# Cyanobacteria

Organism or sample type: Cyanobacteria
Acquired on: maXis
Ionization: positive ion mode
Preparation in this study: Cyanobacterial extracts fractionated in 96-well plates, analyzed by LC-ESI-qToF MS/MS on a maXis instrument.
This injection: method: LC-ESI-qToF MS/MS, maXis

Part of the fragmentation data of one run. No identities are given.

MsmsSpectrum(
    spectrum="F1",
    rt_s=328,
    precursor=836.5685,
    peaks={618.3325: 100, 833.4735: 96, 213.1193: 62, 744.0081: 60, 714.2861: 59, 301.1399: 57, 784.4459: 56, 292.9642: 55, 380.0357: 54, 191.1436: 53, 265.8711: 52, 283.1640: 52, 832.4572: 51, 563.2778: 49, 634.8773: 48, 720.4523: 48, 442.9404: 47, 705.8768: 47, 296.8665: 46, 457.2039: 46, 615.8745: 46, 631.8527: 46}
)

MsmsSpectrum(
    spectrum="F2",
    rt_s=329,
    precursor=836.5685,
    peaks={714.3112: 100, 761.3947: 98, 618.3294: 63, 438.2004: 60, 715.3323: 56, 715.2959: 55, 832.4721: 53, 468.9095: 49, 762.3865: 45, 493.2827: 44, 361.1750: 42, 773.2444: 41, 219.0919: 40, 619.3174: 40, 288.9183: 37, 363.1592: 37, 631.3369: 37, 763.3965: 37, 778.9596: 37, 260.1194: 36, 582.2917: 36, 645.3224: 36}
)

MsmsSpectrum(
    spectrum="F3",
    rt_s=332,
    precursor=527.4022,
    peaks={414.2228: 100, 224.1353: 41, 223.1310: 41, 186.0902: 40, 415.2241: 34, 396.2060: 26, 333.1397: 25, 163.1120: 20, 509.9963: 19, 461.1022: 18, 480.9925: 18, 243.9446: 17, 270.1007: 17, 358.2447: 17, 374.2332: 17, 485.0420: 17, 263.0736: 16, 411.7916: 16, 524.3450: 16, 525.3003: 16, 525.4071: 15, 487.1082: 15}
)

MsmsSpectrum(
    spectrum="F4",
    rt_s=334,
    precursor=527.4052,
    peaks={414.2258: 100, 186.0871: 79, 223.1275: 63, 396.2158: 59, 415.2236: 50, 525.2809: 46, 449.8604: 29, 164.1063: 27, 284.8750: 27, 290.9352: 27, 457.1401: 24, 523.9927: 24, 217.1888: 23, 358.7787: 23, 487.1112: 22, 525.2278: 22, 251.1663: 22, 375.3069: 22, 398.2160: 22}
)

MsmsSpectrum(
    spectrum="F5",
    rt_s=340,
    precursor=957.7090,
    peaks={835.4187: 100, 430.9935: 85, 722.7896: 82, 338.1427: 80, 897.0869: 79, 939.5200: 76, 897.3670: 74, 203.0597: 73, 740.8702: 73, 726.0779: 67, 641.1365: 62, 679.2055: 62, 955.5936: 62, 549.2763: 61, 848.8655: 61, 226.9488: 59, 793.3332: 59, 938.3875: 59, 496.2291: 58, 633.1157: 56, 816.8020: 56, 870.4687: 56}
)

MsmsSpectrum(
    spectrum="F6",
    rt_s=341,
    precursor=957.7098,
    peaks={678.9872: 100, 694.9141: 90, 868.3618: 89, 939.5175: 84, 881.2031: 82, 753.0403: 80, 680.2892: 77, 764.8862: 77, 870.7147: 75, 420.9564: 74, 565.2648: 72, 771.8745: 72, 775.8986: 72, 566.2587: 70, 813.3532: 69, 845.4248: 69, 941.5616: 69, 910.9480: 67, 937.5641: 67, 838.4330: 66, 885.9999: 66, 799.8977: 64}
)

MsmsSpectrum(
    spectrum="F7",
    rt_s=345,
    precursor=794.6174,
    peaks={722.4159: 100, 635.2886: 78, 248.1684: 55, 433.7809: 52, 584.3595: 52, 766.4666: 51, 360.9505: 49, 684.1129: 49, 315.0099: 47, 543.3075: 45, 176.0378: 44, 526.3012: 44, 573.6919: 44, 695.3796: 43, 723.4117: 43, 468.9588: 42, 729.4362: 42, 622.0529: 39, 767.4622: 39}
)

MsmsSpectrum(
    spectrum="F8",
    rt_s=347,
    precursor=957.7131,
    peaks={939.5128: 100, 835.4210: 65, 940.5143: 49, 565.2479: 46, 941.5213: 38, 870.4894: 38, 896.5219: 32, 895.5215: 31, 800.4019: 29, 835.3279: 28, 733.4284: 27, 871.8749: 25, 876.8820: 25, 741.3062: 24, 753.2018: 24, 859.2479: 24, 913.5414: 24, 589.9615: 24, 674.8333: 24, 711.1880: 24, 835.5349: 24, 618.2814: 23}
)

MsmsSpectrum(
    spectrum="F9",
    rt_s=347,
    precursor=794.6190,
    peaks={722.4089: 100, 723.4148: 86, 543.3043: 54, 459.2706: 28, 330.9790: 27, 135.0031: 26, 683.7688: 26, 400.2526: 25, 572.8338: 25, 502.2826: 24, 725.7482: 24, 752.3938: 24, 133.9854: 23, 724.4113: 22, 194.1119: 21, 579.3384: 21, 400.8938: 21, 669.4425: 21, 486.9144: 20, 494.2582: 20, 759.9227: 20, 406.9563: 20}
)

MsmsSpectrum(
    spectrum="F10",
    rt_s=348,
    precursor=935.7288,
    peaks={297.2156: 100, 486.2958: 55, 180.1026: 40, 228.1585: 36, 325.2086: 32, 359.1940: 25, 298.2201: 22, 100.1093: 22, 458.3034: 21, 487.2985: 20, 229.1646: 19, 307.1986: 14, 326.2105: 13, 459.2193: 13, 459.7951: 13, 272.9832: 11, 759.9991: 11, 133.9807: 10, 336.2011: 10, 654.8297: 10, 214.1335: 9, 391.2119: 9}
)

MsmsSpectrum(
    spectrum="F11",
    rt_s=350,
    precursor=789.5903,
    peaks={722.4094: 100, 625.3521: 30, 226.9450: 24, 723.3999: 24, 757.4239: 23, 337.1252: 21, 780.3704: 21, 251.0668: 19, 424.8427: 18, 679.4056: 17, 633.7997: 16, 707.9022: 16, 273.1413: 15, 605.1323: 14, 697.4496: 14, 690.2833: 14, 766.4878: 14, 786.4800: 14, 607.3516: 14, 652.3987: 14, 688.9665: 14, 508.8417: 13}
)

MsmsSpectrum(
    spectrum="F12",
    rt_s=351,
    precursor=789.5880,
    peaks={722.4031: 100, 560.8960: 56, 183.0603: 49, 202.9825: 47, 713.3499: 47, 750.4962: 45, 698.7890: 44, 543.3246: 43, 669.4379: 42, 236.9815: 41, 294.8836: 41, 580.3499: 40, 86.9808: 39, 511.2715: 39, 680.3033: 39, 349.1555: 37, 473.1650: 37, 492.8824: 36, 499.3441: 35, 562.8062: 35, 556.7379: 33, 759.3967: 33}
)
